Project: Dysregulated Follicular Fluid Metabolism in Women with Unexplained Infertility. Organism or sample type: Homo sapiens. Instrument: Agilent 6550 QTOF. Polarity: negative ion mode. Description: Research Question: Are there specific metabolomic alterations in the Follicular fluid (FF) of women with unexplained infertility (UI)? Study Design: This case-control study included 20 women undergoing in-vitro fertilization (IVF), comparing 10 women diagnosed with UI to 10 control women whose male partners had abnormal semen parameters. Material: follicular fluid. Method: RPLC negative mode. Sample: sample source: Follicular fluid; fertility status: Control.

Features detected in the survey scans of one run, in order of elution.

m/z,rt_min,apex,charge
236.0902,4.30,4.8e2,-
182.9477,4.30,4.6e2,-
132.9174,4.30,4.4e2,-
194.9810,4.30,4.2e2,-
295.1307,4.32,2.5e3,1
180.9827,4.32,9.9e2,-
154.9451,4.32,8.0e2,-
142.9447,4.32,6.2e2,-
434.0382,4.32,4.9e2,-
428.0179,4.32,4.3e2,-
171.0983,4.32,4.1e2,-
374.0806,4.33,4.5e3,-
191.1011,4.33,1.2e3,-
139.1076,4.33,9.0e2,-
110.9043,4.33,8.4e2,-
318.9838,4.33,7.6e2,-
218.9808,4.33,6.9e2,-
384.9889,4.33,5.7e2,-
265.1069,4.33,4.8e2,-
442.9964,4.33,4.0e2,-
167.1023,4.35,1.4e3,-
243.0683,4.35,1.3e3,-
264.9834,4.35,1.1e3,-
128.0664,4.35,1.0e3,-
294.9735,4.35,7.4e2,-
270.9757,4.35,6.6e2,-
412.9965,4.35,5.0e2,-
208.9805,4.35,4.9e2,-
224.8423,4.35,4.2e2,-
176.9932,4.35,4.1e2,-
186.9989,4.37,9.2e2,-
261.1235,4.37,7.4e2,-
170.8738,4.37,6.9e2,-
135.8920,4.37,6.7e2,-
218.9988,4.37,6.6e2,-
152.9754,4.37,6.6e2,-
376.0254,4.37,5.8e2,-
132.8640,4.38,1.7e3,-
163.8376,4.38,1.5e3,-
213.1162,4.38,1.3e3,-
263.1109,4.38,1.1e3,-
229.1351,4.38,1.1e3,-
274.9882,4.38,8.4e2,-
476.9339,4.38,6.4e2,-
270.7890,4.38,6.3e2,-
188.9898,4.38,4.4e2,-
232.9212,4.38,4.2e2,-
271.1539,4.38,4.0e2,-
346.8830,4.38,3.7e2,-
419.1602,4.42,6.7e2,-
473.2093,4.42,6.1e2,-
463.1840,4.46,2.6e3,-
222.1055,4.46,1.6e3,-
395.1847,4.46,1.3e3,-
193.0823,4.46,1.3e3,-
254.9778,4.46,1.1e3,-
473.2145,4.46,9.8e2,-
174.9199,4.46,8.6e2,-
340.9918,4.46,8.6e2,-
173.1121,4.46,8.4e2,-
306.9931,4.46,8.4e2,-
322.9850,4.46,7.9e2,-
194.9831,4.46,6.9e2,-
258.9923,4.46,6.3e2,-
436.9713,4.46,5.9e2,-
225.1093,4.46,5.4e2,-
477.9387,4.46,5.0e2,-
153.8632,4.50,3.4e3,-
239.0848,4.50,2.1e3,-
222.8417,4.50,1.2e3,-
445.1932,4.50,1.1e3,-
178.0191,4.50,1.0e3,-
465.1822,4.50,1.0e3,-
280.9810,4.50,1.0e3,-
221.0770,4.50,9.9e2,-
362.1381,4.50,8.6e2,-
268.9866,4.50,7.0e2,-
165.8366,4.50,5.4e2,-
270.1315,4.50,5.2e2,-
167.0162,4.50,4.9e2,-
301.8193,4.50,4.4e2,-
193.8094,4.54,7.5e3,-
176.0213,4.54,4.0e3,-
200.1231,4.54,2.3e3,-
291.0294,4.54,1.4e3,-
220.0103,4.54,1.1e3,-
195.0956,4.54,1.0e3,-
262.7769,4.54,9.2e2,-
213.0170,4.54,8.6e2,-
314.9793,4.54,7.8e2,-
315.0004,4.54,7.6e2,-
299.0111,4.54,7.3e2,-
331.1703,4.54,7.0e2,-
124.8873,4.54,6.4e2,-
173.8371,4.54,5.7e2,-
402.9216,4.54,4.5e2,-
132.9163,4.54,4.4e2,-
267.8407,4.54,4.3e2,-
271.0138,4.54,3.6e2,-
358.9837,4.58,1.8e3,-
229.1382,4.58,1.1e3,-
221.1128,4.58,7.6e2,-
434.9908,4.58,7.5e2,-
262.9831,4.58,7.4e2,-
253.8197,4.58,7.3e2,-
270.9807,4.58,7.3e2,-
170.9809,4.58,6.9e2,-
454.9966,4.58,6.3e2,-
144.9886,4.58,6.1e2,-
210.9950,4.58,5.8e2,-
443.1745,4.58,3.6e2,-
269.1318,4.61,3.3e3,-
292.1680,4.61,3.0e3,-
143.1007,4.61,1.3e3,-
203.0767,4.61,9.4e2,-
409.2084,4.61,9.0e2,-
327.0915,4.61,8.7e2,-
405.0066,4.61,8.2e2,-
464.1898,4.61,7.8e2,-
349.1371,4.61,7.6e2,-
266.7971,4.61,6.9e2,-
209.8250,4.61,6.9e2,-
445.1186,4.61,6.8e2,-
414.9764,4.61,6.5e2,-
260.7817,4.61,5.4e2,-
403.1498,4.61,4.8e2,-
165.8336,4.61,4.5e2,-
257.1328,4.61,4.3e2,-
490.9679,4.61,3.9e2,-
282.9810,4.63,1.0e3,-
356.9865,4.63,9.7e2,-
240.9848,4.63,7.7e2,-
312.9805,4.63,7.7e2,-
350.1367,4.63,7.6e2,-
542.2574,4.63,6.9e2,-
166.9901,4.63,6.5e2,-
424.9783,4.63,4.7e2,-
228.1516,4.67,2.3e3,-
329.1623,4.67,2.3e3,-
248.9848,4.67,1.0e3,-
150.8566,4.67,9.2e2,-
251.0868,4.67,9.1e2,-
434.9853,4.67,8.8e2,-
229.8724,4.67,7.8e2,-
158.8875,4.67,7.7e2,-
168.9438,4.67,7.1e2,-
128.9931,4.67,6.8e2,-
182.9501,4.67,6.6e2,-
369.1387,4.67,6.5e2,-
210.8365,4.67,6.2e2,-
250.9888,4.67,6.0e2,-
431.2173,4.67,5.6e2,-
474.9381,4.67,5.1e2,-
385.1561,4.70,7.3e3,1
286.9884,4.70,1.4e3,-
305.9382,4.70,1.2e3,-
303.9390,4.70,1.1e3,-
222.8390,4.70,1.0e3,-
226.9876,4.70,8.5e2,-
422.9950,4.70,8.0e2,-
368.9924,4.70,7.8e2,-
419.9532,4.70,7.7e2,-
264.7749,4.70,7.4e2,-
156.9509,4.70,7.1e2,-
362.9853,4.70,6.8e2,-
248.9682,4.70,6.0e2,-
387.0211,4.70,5.7e2,-
417.1875,4.70,5.5e2,-
300.1219,4.70,5.4e2,-
407.1951,4.72,4.8e3,1
205.8332,4.72,2.7e3,-
255.1084,4.72,1.7e3,-
354.0436,4.72,1.4e3,-
276.9859,4.72,9.6e2,-
306.9878,4.72,8.3e2,-
345.1503,4.72,6.2e2,-
331.1753,4.72,5.8e2,-
413.1651,4.72,5.5e2,-
415.1788,4.72,5.0e2,-
281.0578,4.72,4.9e2,-
245.0437,4.77,1.6e3,-
180.9838,4.77,1.2e3,-
150.8818,4.77,1.1e3,-
376.9874,4.77,9.9e2,-
197.0139,4.77,7.8e2,-
388.9883,4.77,6.8e2,-
103.9158,4.77,6.5e2,-
543.2675,4.77,6.4e2,-
272.9855,4.77,6.3e2,-
223.0229,4.77,5.7e2,-
256.9791,4.78,9.7e2,-
338.9866,4.78,8.9e2,-
309.1584,4.78,7.7e2,-
429.1917,4.78,7.6e2,-
444.2129,4.78,7.1e2,-
436.9651,4.78,7.1e2,-
168.9862,4.78,7.0e2,-
222.9923,4.78,6.3e2,-
372.1034,4.78,4.5e2,-
266.9819,4.80,1.6e3,-
